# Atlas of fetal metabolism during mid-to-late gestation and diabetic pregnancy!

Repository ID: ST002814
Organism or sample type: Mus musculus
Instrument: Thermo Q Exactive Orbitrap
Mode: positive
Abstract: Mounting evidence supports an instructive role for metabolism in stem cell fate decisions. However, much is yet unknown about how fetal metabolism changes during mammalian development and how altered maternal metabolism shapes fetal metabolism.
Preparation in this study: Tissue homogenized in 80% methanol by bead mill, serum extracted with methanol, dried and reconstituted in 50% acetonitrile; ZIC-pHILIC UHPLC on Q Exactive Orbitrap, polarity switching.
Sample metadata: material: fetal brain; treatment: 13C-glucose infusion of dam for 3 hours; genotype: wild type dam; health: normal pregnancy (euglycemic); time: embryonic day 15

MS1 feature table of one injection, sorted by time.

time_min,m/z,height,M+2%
15.20,153.9576,3.6e3,-
15.26,209.0687,4.2e4,-
15.26,198.0008,2.8e4,-
15.26,297.9596,2.7e4,-
15.26,274.9934,2.5e4,-
15.26,277.9570,9.9e3,-
15.26,247.9824,6.7e3,-
15.26,545.9978,6.2e3,-
15.26,223.9796,5.1e3,-
15.26,219.9707,3.7e3,-
15.26,91.0541,3.6e3,-
15.32,156.0025,4.8e3,-
15.32,118.0906,4.4e3,-
15.38,197.0167,5.6e4,-
15.38,212.1256,3.7e4,-
15.38,212.1326,1.7e4,-
15.38,199.9797,5.2e3,-
15.38,196.1178,3.7e3,-
15.43,212.1373,1.5e4,-
15.43,167.1065,5.4e3,-
15.43,223.9858,3.6e3,-
15.49,284.1962,1.7e4,-
15.49,212.0545,1.3e4,-
15.49,304.9362,7.3e3,-
15.49,144.0428,5.7e3,-
15.49,171.0886,5.4e3,-
15.49,113.0712,5.0e3,-
15.49,352.9364,3.9e3,-
15.55,212.1736,3.2e4,-
15.55,356.0051,6.3e3,-
15.55,400.8847,6.0e3,-
15.55,104.0824,5.4e3,-
15.55,157.0858,4.5e3,-
15.55,171.0533,4.5e3,-
15.55,538.8384,4.4e3,-
15.55,476.8508,3.7e3,-
15.55,242.9070,3.6e3,-
15.61,212.1757,4.6e4,-
15.61,374.9025,2.3e4,-
15.61,418.8922,2.0e4,-
15.61,300.9222,9.4e3,-
15.61,212.0688,6.7e3,-
15.67,273.9595,4.0e4,-
15.67,126.0526,2.0e4,-
15.67,212.0741,8.8e3,-
15.67,118.1004,7.2e3,-
15.67,335.1568,5.5e3,-
15.67,340.0283,4.3e3,-
15.67,437.8981,3.9e3,-
15.67,213.1319,3.6e3,-
15.73,158.1650,1.9e5,-
15.73,257.1526,3.4e4,-
15.73,199.9958,1.1e4,-
15.73,438.8393,7.1e3,-
15.73,102.0133,6.5e3,-
15.73,261.9455,5.6e3,-
15.73,199.0142,3.5e3,-
15.79,212.0594,4.7e4,-
15.79,137.9837,4.2e4,-
15.79,274.9434,1.3e4,-
15.79,384.9046,7.5e3,-
15.79,536.8622,4.9e3,-
15.79,113.0599,4.4e3,-
15.79,190.1437,4.2e3,-
15.79,419.8917,4.2e3,-
15.85,144.0653,1.4e4,-
15.85,96.9577,1.4e4,-
15.85,196.9667,1.1e4,-
15.85,215.0761,6.4e3,-
15.85,161.9986,5.0e3,-
15.85,161.0920,4.3e3,-
15.85,216.1594,4.2e3,-
15.85,300.2008,4.0e3,-
15.91,120.9724,4.6e4,-
15.91,296.9254,2.5e4,-
15.91,222.9207,8.0e3,-
15.91,238.8983,6.2e3,-
15.91,240.9183,5.9e3,-
15.91,136.9462,4.9e3,-
15.91,156.9453,3.6e3,-
15.97,256.0584,3.5e4,-
15.97,218.8952,1.4e4,-
15.97,422.8640,1.4e4,-
15.97,166.9747,1.2e4,-
15.97,215.9732,9.6e3,-
15.97,177.9934,7.6e3,-
15.97,222.9460,7.0e3,-
15.97,458.8853,6.6e3,-
15.97,359.9213,6.1e3,-
15.97,160.9012,5.7e3,-
15.97,259.9424,4.1e3,-
15.97,138.0661,4.0e3,-
15.97,143.0702,3.9e3,-
15.97,95.0400,3.4e3,-
16.03,162.9289,5.0e4,-
16.03,219.9826,3.2e4,-
16.03,195.9826,2.6e4,-
16.03,260.9115,6.9e3,-
16.03,244.9021,6.1e3,-
16.03,164.9205,4.7e3,-
16.03,242.9102,4.4e3,-
16.03,243.9650,3.8e3,-
16.03,215.1571,3.5e3,-
16.09,212.1272,4.2e4,-
16.09,159.9955,9.7e3,-
16.09,178.9685,6.9e3,-
16.09,266.9142,5.6e3,-
16.09,122.9699,5.3e3,-
16.09,462.8574,5.3e3,-
16.09,220.1772,4.1e3,-
16.09,260.8797,3.8e3,-
16.14,203.9555,4.3e4,-
16.14,136.9497,2.4e4,-
16.14,340.9150,2.0e4,-
16.14,162.0704,9.2e3,-
16.14,524.8562,8.7e3,-
16.14,284.8665,7.3e3,-
16.14,140.9589,5.4e3,-
16.14,490.8689,4.7e3,-
16.14,118.0058,3.9e3,-
16.20,202.9214,1.1e5,-
16.20,186.9438,9.1e4,12
16.20,164.9299,5.1e4,-
16.20,218.9483,2.6e4,-
16.20,362.8969,1.9e4,-
16.20,406.8865,1.6e4,-
16.20,262.9376,1.1e4,-
16.20,340.0405,9.7e3,-
16.20,306.9277,9.5e3,-
16.20,120.0237,9.2e3,-
16.20,198.9615,7.1e3,-
16.20,225.9667,6.3e3,-
16.20,188.0270,6.2e3,-
16.20,251.0541,5.9e3,-
16.20,384.8784,5.9e3,-
16.20,280.9108,5.8e3,-
16.20,214.9390,4.5e3,-
16.20,324.8589,4.0e3,-
16.26,226.9361,6.4e4,15
16.26,268.8927,5.9e4,-
16.26,140.9713,5.4e4,-
16.26,186.9117,2.1e4,-
16.26,228.9506,1.8e4,-
16.26,296.0508,1.4e4,-
16.26,328.9094,1.1e4,-
16.26,284.9196,1.0e4,-
16.26,204.9223,9.0e3,-
16.26,528.8290,6.5e3,-
16.26,264.9330,5.7e3,-
16.26,294.9051,5.4e3,-
16.26,246.9225,4.4e3,-
16.32,292.9076,4.8e4,-
16.32,212.1788,4.0e4,-
16.32,206.9431,3.7e4,-
16.32,308.8852,3.5e4,-
16.32,358.8791,3.2e4,-
16.32,180.9637,2.7e4,-
16.32,226.9039,2.5e4,-
16.32,250.9326,2.4e4,-
16.32,414.8488,1.6e4,-
16.32,266.8964,1.3e4,-
16.32,530.8130,1.2e4,-
16.32,362.0222,1.1e4,-
16.32,402.0148,8.9e3,-
16.32,153.1272,6.8e3,-
16.32,294.9222,5.8e3,-
16.32,424.0224,5.7e3,-
16.32,248.9117,4.8e3,-
16.37,484.8943,4.5e4,-
16.37,312.9065,2.6e4,-
16.37,398.8719,2.5e4,-
16.37,464.8434,2.3e4,-
16.37,374.8564,2.3e4,-
16.37,378.8783,2.0e4,-
16.37,356.8965,1.7e4,-
16.37,286.9276,1.3e4,-
16.37,480.8198,8.9e3,-
16.37,212.1375,8.8e3,-
16.37,570.8086,8.8e3,-
16.37,212.0534,7.9e3,-
16.37,352.8748,7.8e3,-
16.37,440.8762,7.7e3,-
16.37,278.2108,4.7e3,-
16.43,212.0907,5.5e4,-
16.43,444.8499,1.2e4,-
16.43,517.8641,8.5e3,-
16.49,380.8994,1.9e5,3
16.49,526.8821,1.5e5,5
16.49,340.8811,1.5e5,-
16.49,632.8459,1.2e5,-
16.49,716.8280,1.1e5,-
16.49,548.8639,1.1e5,-
16.49,486.8637,9.8e4,-
16.49,464.8817,7.8e4,-
16.49,424.8635,7.6e4,-
16.49,380.8737,7.5e4,-
16.49,570.8458,7.2e4,-
16.49,654.8278,6.4e4,-
16.49,758.8192,4.7e4,-
16.49,705.8372,4.4e4,-
